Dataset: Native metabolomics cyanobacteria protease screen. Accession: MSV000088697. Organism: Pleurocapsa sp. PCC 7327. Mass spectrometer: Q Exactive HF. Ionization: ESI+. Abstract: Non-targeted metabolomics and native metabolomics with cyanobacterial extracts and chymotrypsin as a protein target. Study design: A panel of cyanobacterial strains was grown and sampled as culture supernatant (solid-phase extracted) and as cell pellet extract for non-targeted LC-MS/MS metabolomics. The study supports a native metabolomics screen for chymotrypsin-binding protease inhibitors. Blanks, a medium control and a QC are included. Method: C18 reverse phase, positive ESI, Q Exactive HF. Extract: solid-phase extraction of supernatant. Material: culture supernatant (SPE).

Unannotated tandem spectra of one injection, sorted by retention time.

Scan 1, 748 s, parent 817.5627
59.917[53]
74.097[81]
91.058[40]
107.849[35]
184.073[33]
303.314[50]
303.345[37]
393.215[37]
451.212[90]
465.229[107]
466.238[47]
477.266[43]
495.274[70]
510.218[48]
538.256[259]
539.265[999]
591.493[67]
817.565[290]

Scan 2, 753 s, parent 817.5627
57.071[36]
59.917[34]
74.097[75]
167.055[51]
303.322[61]
353.265[35]
421.236[51]
451.214[159]
465.231[85]
466.236[68]
477.264[59]
495.271[51]
499.656[35]
521.253[59]
538.257[361]
539.265[999]
794.934[34]
817.562[271]

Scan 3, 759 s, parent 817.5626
59.917[45]
74.097[102]
91.058[44]
167.054[28]
303.325[75]
353.267[35]
421.235[40]
437.198[29]
451.211[114]
465.229[117]
466.239[46]
477.261[39]
495.274[54]
521.252[37]
538.258[320]
539.265[999]
591.490[55]
817.564[320]

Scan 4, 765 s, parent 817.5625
59.917[51]
73.047[38]
74.097[78]
91.058[39]
235.251[26]
303.314[54]
303.348[42]
330.009[29]
437.194[27]
451.211[89]
465.228[96]
477.267[34]
495.276[55]
510.228[55]
538.259[267]
539.265[999]
591.497[31]
817.559[312]

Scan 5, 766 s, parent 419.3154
57.070[417]
71.086[999]
85.102[411]
149.023[920]

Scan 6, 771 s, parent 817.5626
59.917[40]
74.097[68]
90.990[30]
91.058[29]
303.334[69]
361.862[29]
421.239[37]
451.212[143]
465.228[81]
466.238[42]
477.264[41]
495.277[64]
500.196[32]
510.231[39]
538.257[345]
539.265[999]
591.497[64]
817.561[292]

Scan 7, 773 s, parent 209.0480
50.800[557]
57.160[583]
60.424[550]
102.404[543]
209.048[999]

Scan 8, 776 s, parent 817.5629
57.071[30]
59.917[39]
74.097[73]
167.056[24]
303.317[71]
353.263[35]
421.234[30]
451.212[123]
465.226[77]
466.237[30]
477.260[54]
495.275[64]
510.231[35]
538.258[279]
539.265[999]
539.805[26]
591.488[72]
817.561[311]

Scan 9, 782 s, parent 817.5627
59.917[42]
74.097[103]
91.058[51]
217.827[115]
303.340[28]
353.267[35]
437.193[27]
437.846[24]
451.212[123]
465.232[127]
466.232[43]
477.264[26]
495.275[65]
510.225[33]
538.257[294]
539.265[999]
591.492[67]
817.564[328]

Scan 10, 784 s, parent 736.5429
57.071[109]
74.097[999]
122.093[51]
197.206[52]
265.285[51]
303.323[98]
450.338[58]
495.265[132]

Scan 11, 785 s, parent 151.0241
67.055[291]
81.070[260]
89.898[246]
95.086[641]
100.025[362]
109.065[612]
118.036[294]
123.081[358]
128.019[573]
144.859[275]
151.024[999]

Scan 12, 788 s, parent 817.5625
59.917[43]
66.077[26]
74.097[70]
110.928[23]
163.999[26]
217.828[132]
303.322[45]
437.198[36]
451.213[74]
465.227[91]
466.237[44]
477.265[45]
495.275[79]
538.259[321]
539.265[999]
591.492[68]
817.560[257]

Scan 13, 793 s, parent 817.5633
59.917[38]
74.097[98]
91.058[40]
177.117[29]
217.829[51]
217.854[84]
230.993[37]
353.266[56]
451.211[105]
465.228[107]
466.236[39]
495.273[48]
510.217[29]
531.861[30]
538.257[324]
539.266[999]
591.491[118]
817.563[358]

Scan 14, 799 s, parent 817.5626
57.070[28]
59.917[39]
74.097[75]
91.058[38]
167.055[32]
230.994[33]
353.263[53]
421.239[36]
451.212[123]
465.227[104]
466.237[54]
477.260[42]
495.272[47]
510.223[44]
538.257[304]
539.265[999]
591.494[66]
817.564[310]

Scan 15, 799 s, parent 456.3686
137.009[54]
153.003[256]
155.019[244]
171.014[999]
197.066[328]
217.819[171]

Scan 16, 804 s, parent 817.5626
59.917[36]
73.047[35]
74.097[119]
91.058[30]
217.201[131]
421.239[37]
437.195[44]
451.212[106]
465.229[81]
466.236[56]
477.258[35]
495.272[54]
510.225[46]
521.253[34]
538.257[330]
539.265[999]
591.495[64]
817.560[292]

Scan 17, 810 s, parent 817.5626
59.917[55]
74.097[80]
118.086[30]
224.223[43]
353.269[64]
421.238[41]
437.192[38]
451.211[105]
465.229[133]
466.235[60]
477.261[34]
495.272[55]
521.254[39]
538.258[337]
539.265[999]
591.494[112]
732.487[30]
817.561[343]

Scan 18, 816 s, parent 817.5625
64.021[34]
74.097[102]
216.881[161]
216.906[61]
230.993[47]
303.329[61]
353.264[52]
421.239[36]
451.216[97]
465.227[141]
466.242[38]
477.261[42]
495.273[73]
510.222[64]
538.257[298]
539.266[999]
591.494[140]
817.561[374]

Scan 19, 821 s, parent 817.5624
59.917[42]
74.097[73]
167.055[36]
217.994[51]
218.018[40]
303.337[35]
353.266[46]
451.210[118]
465.227[98]
466.235[41]
495.274[59]
503.242[29]
510.226[33]
523.228[31]
538.257[324]
539.265[999]
591.494[135]
817.563[334]

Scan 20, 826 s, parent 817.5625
59.917[43]
74.097[113]
91.057[26]
279.337[21]
353.267[58]
407.225[27]
437.195[47]
451.210[106]
465.228[93]
466.236[41]
495.275[50]
510.227[33]
521.255[31]
538.258[328]
539.173[45]
539.265[999]
591.496[129]
817.562[309]

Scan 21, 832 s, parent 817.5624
59.917[46]
74.097[95]
167.055[33]
303.322[86]
353.267[57]
421.239[37]
437.197[49]
451.213[127]
465.227[121]
466.236[73]
477.261[34]
495.277[43]
523.230[32]
538.258[322]
539.266[999]
591.499[89]
688.102[33]
817.562[301]

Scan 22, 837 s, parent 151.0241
62.003[269]
67.054[348]
81.070[358]
95.086[437]
100.024[344]
109.065[639]
123.081[486]
128.019[823]
151.024[999]

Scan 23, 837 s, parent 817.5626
57.070[32]
59.917[43]
74.097[108]
91.057[34]
229.999[30]
353.265[82]
367.357[29]
437.196[41]
451.211[111]
465.227[103]
477.260[30]
495.271[67]
538.257[339]
539.173[48]
539.265[999]
591.498[142]
764.495[37]
817.562[301]

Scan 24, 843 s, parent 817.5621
57.071[36]
59.917[37]
74.097[60]
91.058[41]
110.989[32]
230.994[32]
353.264[59]
451.210[156]
465.226[107]
466.234[43]
477.268[37]
495.277[65]
521.252[32]
523.238[36]
538.256[307]
539.265[999]
591.493[130]
817.559[314]

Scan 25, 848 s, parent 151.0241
81.070[452]
95.086[519]
115.102[363]
128.019[962]
151.024[999]

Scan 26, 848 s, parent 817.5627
59.917[32]
74.097[83]
167.055[32]
230.993[45]
353.264[53]
386.782[27]
421.233[31]
451.212[95]
465.228[94]
466.237[46]
477.265[41]
495.271[44]
510.225[59]
521.252[45]
538.259[275]
539.265[999]
591.494[125]
817.562[248]

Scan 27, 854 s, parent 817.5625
57.070[32]
74.097[75]
91.057[31]
230.992[43]
353.263[65]
421.238[35]
451.212[122]
465.229[127]
466.237[45]
477.260[30]
495.274[78]
510.220[34]
521.254[33]
538.256[297]
539.265[999]
591.496[157]
601.359[31]
817.563[358]

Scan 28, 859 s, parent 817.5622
59.917[41]
74.097[81]
222.815[43]
230.992[42]
353.265[42]
421.240[36]
451.211[86]
465.227[98]
466.233[42]
477.268[42]
495.272[65]
510.223[33]
521.255[33]
538.257[321]
539.172[50]
539.265[999]
591.492[135]
817.560[262]

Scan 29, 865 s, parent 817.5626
57.070[36]
59.917[41]
74.097[76]
91.058[53]
94.908[37]
222.805[52]
230.994[51]
353.266[77]
421.239[50]
451.212[133]
465.228[120]
466.236[56]
477.266[43]
495.274[70]
538.258[340]
539.265[999]
591.492[125]
817.563[338]

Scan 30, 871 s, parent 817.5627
59.917[48]
74.097[60]
89.083[28]
91.058[31]
93.017[28]
303.340[63]
353.264[57]
421.239[44]
437.196[47]
451.213[71]
465.232[150]
495.274[37]
510.226[44]
538.257[301]
539.266[999]
591.494[122]
695.139[32]
817.561[273]

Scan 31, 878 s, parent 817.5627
74.097[86]
223.806[57]
224.218[95]
249.811[60]
353.266[75]
421.235[62]
451.210[129]
456.666[66]
465.227[68]
493.223[64]
495.271[74]
538.258[298]
539.266[999]
591.496[133]
690.459[59]
817.561[288]

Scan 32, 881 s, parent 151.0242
71.074[322]
95.086[451]
100.025[535]
118.919[337]
123.081[420]
128.019[928]
151.025[999]

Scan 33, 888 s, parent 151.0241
50.040[390]
95.086[872]
109.065[613]
109.102[469]
127.953[437]
128.020[999]
151.024[667]

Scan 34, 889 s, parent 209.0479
51.982[392]
90.870[404]
209.049[999]

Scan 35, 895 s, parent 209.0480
57.070[659]
203.939[999]
209.048[925]

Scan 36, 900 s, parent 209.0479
117.921[529]
203.939[674]
209.047[999]

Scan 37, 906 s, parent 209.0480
177.228[529]
209.047[999]

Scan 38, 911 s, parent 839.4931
75.985[45]
214.037[46]
270.987[71]
329.028[97]
452.449[52]
583.251[410]
772.153[57]
839.491[999]

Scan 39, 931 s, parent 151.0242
81.071[281]
87.092[843]
95.086[300]
100.025[626]
128.019[999]
146.030[528]
151.025[753]

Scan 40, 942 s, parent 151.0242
87.092[977]
95.086[381]
100.025[358]
105.003[446]
109.065[474]
128.019[999]
146.030[404]
149.013[375]
151.024[996]

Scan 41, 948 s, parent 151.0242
81.070[344]
85.028[286]
95.086[597]
100.024[713]
105.003[399]
105.070[508]
109.903[410]
117.966[485]
123.080[603]
128.019[844]
151.024[999]

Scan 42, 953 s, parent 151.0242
81.071[397]
81.108[302]
100.025[563]
116.966[342]
117.967[547]
123.080[463]
128.019[963]
140.984[428]
146.030[378]
148.978[379]
151.024[999]

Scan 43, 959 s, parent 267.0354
57.018[147]
73.047[999]
91.058[893]
224.193[332]
229.002[286]
252.986[164]
265.021[190]
267.033[264]

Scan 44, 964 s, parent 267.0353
73.047[934]
84.983[24]
91.058[999]
209.012[30]
211.028[56]
225.044[64]
227.023[120]
229.001[377]
240.946[65]
247.012[75]
248.990[42]
250.971[44]
251.004[96]
252.983[316]
265.019[198]
267.035[221]

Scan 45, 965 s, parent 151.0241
63.943[314]
66.887[256]
67.055[502]
70.075[282]
72.931[272]
73.047[275]
75.045[249]
81.070[685]
93.055[343]
95.049[258]
95.086[633]
105.070[333]
109.065[672]
116.053[261]
123.080[440]
131.953[760]
132.936[248]
151.024[999]

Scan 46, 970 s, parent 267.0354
61.012[32]
73.047[950]
75.027[28]
91.058[999]
192.982[29]
211.028[68]
223.028[27]
225.043[84]
227.022[118]
229.002[405]
247.011[78]
248.989[35]
250.969[25]
251.004[89]
252.983[266]
254.963[23]
265.020[180]
267.035[201]

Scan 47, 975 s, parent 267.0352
73.047[981]
77.043[26]
91.058[999]
209.013[26]
210.993[25]
211.028[75]
219.851[53]
225.043[58]
227.021[113]
229.002[375]
240.947[33]
247.012[74]
248.990[39]
250.974[50]
251.005[86]
252.984[270]
265.020[243]
267.035[226]

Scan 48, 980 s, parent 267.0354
59.032[31]
73.047[919]
91.058[999]
211.027[81]
224.865[32]
224.885[33]
225.041[32]
227.022[102]
229.001[350]
240.948[62]
244.996[37]
247.012[73]
248.989[36]
251.004[66]
252.984[297]
254.963[30]
265.019[191]
267.034[201]

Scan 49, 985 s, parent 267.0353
61.012[36]
73.047[927]
91.058[999]
192.982[23]
211.028[63]
220.955[47]
220.976[24]
225.043[63]
227.022[100]
229.001[391]
240.947[38]
247.012[81]
251.006[90]
252.983[298]
265.020[181]
267.035[184]

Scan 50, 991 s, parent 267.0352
60.946[25]
61.011[33]
73.047[945]
75.027[28]
91.058[999]
192.982[34]
211.028[60]
225.043[24]
227.022[115]
229.002[369]
240.947[59]
247.012[76]
248.988[42]
251.005[63]
252.983[252]
265.019[236]
267.035[195]

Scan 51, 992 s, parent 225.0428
73.047[31]
91.058[24]
211.010[29]
225.043[999]

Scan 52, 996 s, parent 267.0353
61.011[31]
73.047[859]
91.058[999]
143.153[26]
192.982[28]
211.028[64]
217.974[148]
225.043[71]
227.023[136]
229.001[385]
240.947[37]
247.012[83]
248.989[42]
251.004[61]
252.983[246]
259.172[32]
265.020[225]
267.035[279]

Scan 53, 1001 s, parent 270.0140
63.061[435]
220.181[999]
228.279[613]

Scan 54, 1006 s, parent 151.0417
81.070[413]
95.086[867]
105.070[528]
109.065[539]
109.102[395]
151.042[999]

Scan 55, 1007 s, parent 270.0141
73.048[731]
224.186[999]
268.000[811]

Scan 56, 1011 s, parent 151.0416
81.070[566]
93.055[384]
93.070[359]
95.086[896]
105.070[427]
109.065[646]
109.101[489]
123.081[573]
151.041[999]

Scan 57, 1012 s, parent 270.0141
56.057[519]
73.047[614]
77.881[459]
84.013[464]
159.160[511]
220.156[625]
220.178[999]
222.760[467]
255.962[675]
263.940[501]
267.998[974]

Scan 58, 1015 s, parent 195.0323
63.989[237]
97.931[226]
102.098[264]
113.866[259]
117.947[250]
126.901[262]
167.056[471]
169.035[494]
195.032[999]

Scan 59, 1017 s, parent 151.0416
67.055[444]
73.047[427]
75.044[623]
81.070[575]
93.055[665]
95.086[941]
107.086[460]
107.899[331]
109.065[681]
109.102[485]
151.041[999]

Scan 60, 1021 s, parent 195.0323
91.058[284]
167.056[323]
169.035[288]
193.018[221]
195.032[999]

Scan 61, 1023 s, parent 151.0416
67.055[339]
73.047[306]
75.027[248]
75.044[353]
81.070[247]
91.058[300]
93.037[188]
93.055[244]
95.034[237]
95.086[558]
105.071[237]
109.065[382]
109.101[419]
123.081[295]
123.117[190]
151.041[999]

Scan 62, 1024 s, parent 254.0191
73.048[999]
74.047[328]
91.058[829]
92.057[231]
104.996[185]
211.830[218]
230.002[615]
252.006[318]

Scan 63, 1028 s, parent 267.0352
73.047[960]
75.027[24]
91.058[999]
93.038[25]
192.982[22]
211.028[67]
223.027[22]
225.042[60]
227.023[105]
229.001[391]
240.946[63]
247.013[57]
250.970[48]
251.002[74]
251.977[25]
252.983[296]
265.019[231]
267.035[188]

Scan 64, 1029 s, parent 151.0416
67.055[324]
73.047[379]
75.044[241]
81.070[400]
91.058[327]
93.054[412]
95.086[662]
105.070[307]
109.065[380]
109.101[466]
123.080[207]
151.041[999]

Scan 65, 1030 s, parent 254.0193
73.048[999]
74.047[229]
80.045[165]
91.058[940]
220.190[587]
226.044[236]
229.003[276]
230.002[649]
252.007[273]
254.015[248]

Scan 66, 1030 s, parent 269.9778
56.987[24]
73.047[31]
76.094[23]
87.998[22]
91.058[59]
224.212[28]
267.996[47]
269.976[999]

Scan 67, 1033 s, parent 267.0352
61.011[33]
73.047[991]
91.058[999]
192.981[27]
211.027[47]
225.042[67]
227.022[105]
229.001[371]
240.946[63]
247.012[63]
248.989[31]
250.969[49]
251.004[89]
252.983[256]
253.956[28]
254.962[29]
265.019[201]
267.035[183]

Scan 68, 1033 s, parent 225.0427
73.047[28]
75.044[14]
91.058[28]
93.055[20]
207.032[18]
209.010[18]
209.030[26]
211.008[32]
225.042[999]

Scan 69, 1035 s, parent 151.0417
67.055[170]
73.047[257]
81.070[257]
91.058[259]
95.086[520]
105.070[195]
109.065[340]
109.101[384]
120.979[137]
123.081[231]
135.011[163]
151.042[999]

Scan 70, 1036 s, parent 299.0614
73.048[228]
91.058[272]
268.996[199]
283.051[196]
285.027[999]
299.061[251]

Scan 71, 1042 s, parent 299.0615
73.047[299]
91.058[182]
224.201[181]
262.138[161]
268.998[308]
283.051[204]
285.028[999]
299.064[201]

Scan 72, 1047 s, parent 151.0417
57.070[207]
62.002[170]
67.055[223]
73.047[383]
75.026[204]
75.044[409]
81.070[485]
91.058[364]
93.054[504]
95.086[564]
105.070[277]
107.086[302]
109.065[493]
109.101[435]
133.100[227]
137.976[216]
151.041[999]

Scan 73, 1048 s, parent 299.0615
73.048[141]
91.058[172]
196.128[134]
214.868[178]
220.244[151]
220.266[398]
268.997[277]
285.029[999]

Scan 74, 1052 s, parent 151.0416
67.055[281]
73.048[204]
75.044[273]
77.024[181]
81.070[526]
91.058[308]
93.037[225]
93.055[362]
95.049[206]
95.086[535]
100.936[182]
105.070[322]
107.086[186]
109.065[478]
109.101[326]
123.081[244]
135.011[189]
151.042[999]
